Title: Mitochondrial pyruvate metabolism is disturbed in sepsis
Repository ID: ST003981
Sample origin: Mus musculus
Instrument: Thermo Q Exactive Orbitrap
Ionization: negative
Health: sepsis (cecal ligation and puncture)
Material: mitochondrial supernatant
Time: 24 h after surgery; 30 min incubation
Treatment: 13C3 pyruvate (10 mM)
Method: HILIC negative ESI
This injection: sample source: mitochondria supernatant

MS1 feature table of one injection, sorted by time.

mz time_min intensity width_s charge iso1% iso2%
314.269 22.50 8.4e5 16 1 20 -
283.165 22.50 5.6e5 20 - - -
385.305 22.52 3.3e5 27 - - -
266.139 22.55 1.5e6 27 1 15 -
274.201 22.55 1.4e6 38 - - -
257.186 22.56 4.5e5 37 - - -
169.050 22.56 3.8e5 5 - - -
218.139 22.57 3.7e6 722 - - -
255.171 22.57 4.8e5 41 - - -
100.934 22.58 9.4e6 303 - - -
209.166 22.58 8.8e6 22 1 14 -
147.030 22.59 8.0e5 151 - - -
155.108 22.59 4.2e5 35 - - -
281.222 22.61 3.9e5 87 - - -
271.246 22.62 1.1e6 27 - - -
201.077 22.62 9.8e5 27 - - -
209.118 22.62 9.2e5 27 - - -
270.243 22.65 6.6e6 28 - - -
238.072 22.65 3.1e5 13 - - -
209.129 22.66 7.1e5 20 - - -
169.050 22.66 4.0e5 4 - - -
299.160 22.67 4.0e5 22 - - -
115.923 22.67 3.1e5 8 - - -
269.186 22.70 3.5e5 41 - - -
169.050 22.71 3.5e5 5 - - -
260.149 22.72 7.7e6 16 1 13 -
185.129 22.72 1.4e6 22 - - -
271.056 22.74 6.7e5 14 - - -
212.137 22.75 9.3e5 24 - - -
149.061 22.75 3.3e5 18 - - -
357.237 22.78 3.7e5 27 - - -
278.115 22.79 1.8e6 17 1 16 32
264.123 22.79 1.4e6 17 - - -
302.159 22.79 1.1e6 24 - - -
86.061 22.79 4.5e5 45 - - -
215.184 22.79 3.2e5 319 - - -
184.106 22.80 3.1e5 17 - - -
142.095 22.81 1.8e6 20 - - -
343.258 22.82 8.7e5 20 - - -
128.080 22.82 3.7e5 27 - - -
